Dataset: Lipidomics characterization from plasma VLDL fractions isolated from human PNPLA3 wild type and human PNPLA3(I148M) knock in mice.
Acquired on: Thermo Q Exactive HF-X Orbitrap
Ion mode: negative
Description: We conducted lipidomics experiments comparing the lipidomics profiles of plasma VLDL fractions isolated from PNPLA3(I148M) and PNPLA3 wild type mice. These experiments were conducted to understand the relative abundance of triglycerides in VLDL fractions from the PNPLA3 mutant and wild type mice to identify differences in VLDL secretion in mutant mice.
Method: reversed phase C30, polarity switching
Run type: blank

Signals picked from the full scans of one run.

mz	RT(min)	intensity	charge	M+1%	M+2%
1405.9442	14.02	1.2e5	-	-	-
372.1274	14.02	1.1e5	-	-	-
250.9806	14.02	9.5e4	-	-	-
362.9417	14.02	8.9e4	-	-	-
737.5806	14.02	8.6e4	-	-	-
469.4267	14.03	1.8e5	-	-	-
249.9637	14.05	1.4e5	-	-	-
367.1350	14.05	1.2e5	-	-	-
287.0989	14.05	9.3e4	-	-	-
550.8805	14.06	9.9e4	-	-	-
236.1058	14.06	8.7e4	-	-	-
248.8305	14.08	1.4e5	-	-	-
616.8703	14.09	1.0e5	-	-	-
238.0078	14.09	1.0e5	-	-	-
208.0726	14.09	9.4e4	-	-	-
689.5848	14.11	1.2e5	-	-	-
639.5929	14.11	9.6e4	-	-	-
243.0606	14.12	9.9e4	-	-	-
736.5821	14.13	8.3e4	-	-	-
242.1765	14.15	1.1e5	-	-	-
507.2079	14.15	8.4e4	-	-	-
253.1448	14.16	1.1e5	-	-	-
280.0898	14.16	9.3e4	-	-	-
793.6297	14.16	9.3e4	-	-	-
612.5641	14.18	1.2e5	-	-	-
562.8742	14.19	8.7e4	-	-	-
1405.9495	14.21	1.1e5	-	-	-
526.4740	14.21	9.0e4	-	-	-
425.4006	14.22	1.8e5	-	-	-
1534.9556	14.22	1.1e5	-	-	-
209.0455	14.22	1.1e5	-	-	-
510.4977	14.22	1.0e5	-	-	-
287.0987	14.25	9.0e4	-	-	-
526.4934	14.25	8.8e4	-	-	-
525.4522	14.25	8.7e4	-	-	-
249.0097	14.27	1.6e5	-	-	-
278.1111	14.27	1.1e5	-	-	-
248.9326	14.28	1.5e5	-	-	-
644.9614	14.28	1.1e5	-	-	-
233.1542	14.28	8.6e4	-	-	-
550.9451	14.30	1.1e5	-	-	-
200.9190	14.30	9.3e4	-	-	-
285.9092	14.31	1.2e5	-	-	-
639.5927	14.31	1.1e5	-	-	-
248.7758	14.31	1.1e5	-	-	-
756.9455	14.31	9.6e4	-	-	-
492.8563	14.31	8.9e4	-	-	-
249.1747	14.31	8.3e4	-	-	-
236.9298	14.32	1.9e5	-	-	-
282.9427	14.32	1.1e5	-	-	-
232.9319	14.32	1.1e5	-	-	-
219.8783	14.32	1.0e5	-	-	-
484.9548	14.34	1.1e5	-	-	-
642.8074	14.34	1.0e5	-	-	-
534.9319	14.34	9.5e4	-	-	-
610.8433	14.35	1.3e5	-	-	-
658.8195	14.35	9.6e4	-	-	-
350.8676	14.35	8.7e4	-	-	-
224.8485	14.38	1.8e5	-	-	-
1966.9277	14.38	1.4e5	-	-	-
401.0880	14.38	1.3e5	-	-	-
1634.9504	14.38	1.3e5	-	-	-
497.4216	14.38	1.1e5	-	-	-
1305.9529	14.38	9.8e4	-	-	-
616.8704	14.38	8.3e4	-	-	-
247.7952	14.38	8.3e4	-	-	-
369.1030	14.41	8.9e4	-	-	-
443.1512	14.43	1.1e5	-	-	-
212.9648	14.43	8.4e4	-	-	-
743.5961	14.44	9.2e4	-	-	-
231.1102	14.44	8.6e4	-	-	-
795.5634	14.46	1.1e5	-	-	-
249.0233	14.47	1.8e5	-	-	-
581.5309	14.47	1.2e5	-	-	-
649.5148	14.47	1.2e5	-	-	-
248.7755	14.49	1.1e5	-	-	-
239.1294	14.49	9.6e4	-	-	-
414.1248	14.49	9.2e4	-	-	-
757.6480	14.49	8.7e4	-	-	-
640.8104	14.50	1.2e5	-	-	-
562.8745	14.50	1.2e5	-	-	-
594.9639	14.50	1.2e5	-	-	-
597.5460	14.50	1.1e5	-	-	-
235.9192	14.50	1.0e5	-	-	-
1025.8512	14.51	1.5e5	1	71	-
330.1119	14.51	1.2e5	-	-	-
492.8561	14.51	9.4e4	-	-	-
233.1544	14.51	8.7e4	-	-	-
249.9639	14.53	2.9e5	-	-	-
1110.8801	14.53	1.7e5	1	85	-
353.9548	14.53	1.3e5	-	-	-
690.9556	14.53	8.9e4	-	-	-
362.9414	14.53	8.3e4	-	-	-
540.9241	14.53	8.2e4	-	-	-
659.4667	14.54	1.9e5	-	-	-
640.6256	14.54	1.1e5	-	-	-
1141.8463	14.54	9.3e4	-	-	-
466.9449	14.54	8.6e4	-	-	-
526.4936	14.56	1.0e5	-	-	-
525.4521	14.56	9.4e4	-	-	-
